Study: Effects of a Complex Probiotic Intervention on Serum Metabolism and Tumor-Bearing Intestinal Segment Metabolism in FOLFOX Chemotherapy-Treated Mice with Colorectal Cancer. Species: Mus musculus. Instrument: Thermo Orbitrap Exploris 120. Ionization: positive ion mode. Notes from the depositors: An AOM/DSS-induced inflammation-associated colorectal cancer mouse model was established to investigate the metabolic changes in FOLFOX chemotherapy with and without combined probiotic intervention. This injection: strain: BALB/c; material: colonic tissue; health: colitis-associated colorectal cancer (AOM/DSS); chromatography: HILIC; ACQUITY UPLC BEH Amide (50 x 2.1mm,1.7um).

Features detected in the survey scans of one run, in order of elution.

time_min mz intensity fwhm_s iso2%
2.79 171.076 1.2e6 5 -
2.79 184.073 7.0e5 6 -
2.79 457.532 5.9e5 5 -
2.79 332.517 4.2e5 5 -
2.79 156.076 4.1e5 8 -
2.79 130.050 4.0e5 5 -
2.79 342.156 3.7e5 4 -
2.79 297.121 3.6e5 5 -
2.79 312.191 3.6e5 4 -
2.79 157.097 2.9e5 6 -
2.79 646.053 2.8e5 5 -
2.79 461.254 2.7e5 3 -
2.80 228.109 2.4e6 4 -
2.80 205.118 2.4e6 5 -
2.80 395.024 1.7e6 6 -
2.80 884.623 9.6e5 3 -
2.80 955.643 9.1e5 3 34
2.80 1080.658 7.5e5 3 -
2.80 270.010 7.4e5 6 -
2.80 643.106 6.3e5 3 -
2.80 947.130 6.0e5 3 -
2.80 630.073 5.4e5 3 -
2.80 700.573 5.3e5 5 -
2.80 831.130 5.2e5 3 -
2.80 637.065 5.2e5 5 -
2.80 134.117 4.8e5 5 -
2.80 956.144 4.5e5 3 -
2.80 242.079 4.4e5 3 -
2.80 824.587 3.8e5 4 -
2.80 823.614 3.7e5 3 -
2.80 887.596 2.6e5 3 -
2.80 521.037 2.5e5 5 -
2.80 395.203 2.5e5 4 -
2.81 246.145 2.7e6 3 -
2.81 1018.151 2.4e6 3 42
2.81 893.136 1.8e6 3 33
2.81 768.121 1.8e6 3 29
2.81 697.101 1.5e6 3 -
2.81 127.021 1.5e6 4 -
2.81 108.011 1.3e6 4 -
2.81 830.628 1.3e6 3 -
2.81 148.004 1.3e6 9 -
2.81 1143.166 1.2e6 3 56
2.81 822.115 1.0e6 3 -
2.81 823.114 9.2e5 3 -
2.81 127.019 7.0e5 4 -
2.81 155.081 6.9e5 5 -
2.81 1009.637 6.7e5 3 -
2.81 948.129 6.2e5 3 -
2.81 582.546 5.5e5 5 -
2.81 163.978 5.4e5 9 -
2.81 768.622 5.3e5 3 -
2.81 393.078 4.9e5 4 -
2.81 520.039 4.9e5 5 -
2.81 1081.159 4.6e5 3 -
2.81 505.057 4.6e5 3 -
2.81 893.637 4.5e5 3 -
2.81 688.587 4.3e5 3 -
2.81 885.123 4.2e5 3 -
2.81 707.562 4.0e5 5 -
2.81 1018.651 3.9e5 3 -
2.81 1010.137 3.7e5 3 -
2.81 762.080 3.6e5 5 -
2.81 763.078 3.6e5 5 -
2.81 814.600 3.4e5 3 -
2.81 755.088 3.3e5 3 -
2.81 1144.665 3.3e5 3 -
2.81 187.036 3.1e5 3 -
2.81 770.068 2.7e5 5 -
2.81 832.575 2.5e5 3 -
2.83 207.080 1.9e6 3 -
2.83 168.044 1.1e6 3 -
2.83 300.192 8.6e5 3 -
2.83 243.134 8.4e5 3 -
2.83 242.150 8.3e5 3 -
2.83 278.117 8.3e5 3 -
2.83 322.106 8.0e5 3 -
2.83 699.574 7.3e5 5 -
2.83 148.060 6.3e5 5 -
2.83 575.556 5.6e5 5 -
2.83 219.097 5.0e5 2 -
2.83 645.053 4.9e5 5 -
2.83 201.087 4.7e5 5 -
2.83 512.050 4.1e5 5 -
2.83 638.064 4.0e5 5 -
2.83 190.082 4.0e5 4 -
2.83 708.560 3.3e5 4 -
2.84 387.036 3.3e6 6 -
2.84 274.165 1.5e6 3 -
2.84 388.034 1.4e6 6 -
2.84 230.044 1.3e6 10 -
2.84 574.558 8.9e5 5 -
2.84 269.113 7.5e5 3 -
2.84 160.097 6.6e5 10 -
2.84 168.065 6.3e5 4 -
2.84 304.198 4.4e5 4 -
2.84 626.314 3.9e5 4 -
2.84 152.070 3.5e5 8 -
2.84 395.525 3.3e5 6 -
2.84 207.028 3.2e5 11 -
2.84 1023.101 2.7e5 5 -
2.84 474.252 2.7e5 5 -
2.84 513.049 2.4e5 5 -
2.85 188.175 2.6e6 17 -
2.85 127.123 1.8e6 6 -
2.85 773.076 1.6e6 7 37
2.85 314.032 1.3e6 9 19
2.85 398.203 1.0e6 3 -
2.85 648.057 9.2e5 6 34
2.85 84.081 8.6e5 12 -
2.85 539.021 8.1e5 8 -
2.85 718.552 3.1e5 3 -
2.85 585.550 2.6e5 3 -
2.85 710.564 2.6e5 6 -
2.85 274.092 2.4e5 5 -
2.85 361.244 2.3e5 5 -
2.85 232.041 2.3e5 9 -
2.85 525.033 2.3e5 5 -
2.86 112.087 3.0e6 12 -
2.86 413.997 1.7e6 8 -
2.86 398.020 1.6e6 8 27
2.86 314.136 1.6e6 3 -
2.86 523.048 1.4e6 8 -
2.86 398.033 1.3e6 9 -
2.86 330.010 1.1e6 9 -
2.86 618.145 1.0e6 3 -
2.86 276.101 9.9e5 3 -
2.86 273.006 7.2e5 9 -
2.86 148.097 6.8e5 5 -
2.86 743.160 6.7e5 3 -
2.86 288.983 6.4e5 7 -
2.86 325.162 5.3e5 3 -
2.86 244.202 5.1e5 3 -
2.86 202.107 4.2e5 3 -
2.86 291.016 2.9e5 9 -
2.86 322.186 2.7e5 3 -
2.87 493.130 2.6e6 3 13
2.87 243.101 2.3e6 3 -
2.87 204.995 1.7e6 10 -
2.87 120.048 1.2e6 9 -
2.87 143.118 9.2e5 3 -
2.87 200.077 5.6e5 4 -
2.87 147.113 3.7e5 13 -
2.87 119.084 3.1e5 3 -
2.87 377.182 2.9e5 3 -
2.87 765.141 2.4e5 3 -
2.88 265.070 1.2e6 4 15
2.88 246.022 1.1e6 11 -
2.88 390.085 3.9e5 4 -
2.88 241.103 3.5e5 3 -
2.88 120.113 3.4e5 5 -
2.88 420.000 3.2e5 5 -
2.88 241.079 3.1e5 3 -
2.88 222.059 2.9e5 5 -
2.88 326.207 2.6e5 9 -
2.89 278.117 1.6e6 3 -
2.89 233.113 7.5e5 3 -
2.89 352.124 7.2e5 4 -
2.89 192.123 5.9e5 18 -
2.89 102.037 5.4e5 10 -
2.89 264.101 4.8e5 4 -
2.89 331.234 4.2e5 7 -
2.89 97.076 4.1e5 17 -
2.89 310.965 3.9e5 5 -
2.89 274.274 3.6e5 7 -
2.89 334.113 3.1e5 5 -
2.89 435.976 3.0e5 3 -
2.89 420.017 3.0e5 4 -
2.89 294.988 2.5e5 5 -
2.89 287.053 2.5e5 5 -
2.89 131.094 2.4e5 11 -
2.89 245.972 2.3e5 5 -
2.90 371.265 4.7e5 7 -
2.90 256.133 2.8e5 3 -
2.91 162.112 2.9e6 3 -
2.91 165.054 1.6e6 3 -
2.91 274.187 1.5e6 6 -
2.91 316.187 1.1e6 3 -
2.91 310.140 1.0e6 3 -
2.91 215.139 8.7e5 4 -
2.91 136.076 8.3e5 3 -
2.91 169.986 8.3e5 7 -
2.91 329.065 7.9e5 3 -
2.91 106.086 7.0e5 3 -
2.91 147.044 6.8e5 3 -
2.91 345.043 4.2e5 3 -
2.91 425.250 4.2e5 5 -
2.91 272.160 4.1e5 3 -
2.91 98.975 4.0e5 10 -
2.91 307.096 3.6e5 3 -
2.91 454.080 3.0e5 3 -
2.91 123.044 2.8e5 3 -
2.93 119.118 3.3e6 6 -
2.93 315.092 3.0e6 3 -
2.93 83.060 1.4e6 13 -
2.93 141.066 1.3e6 4 -
2.93 144.102 1.1e6 5 -
2.93 200.023 8.0e5 9 -
2.93 101.107 7.1e5 7 -
2.93 129.113 7.0e5 12 -
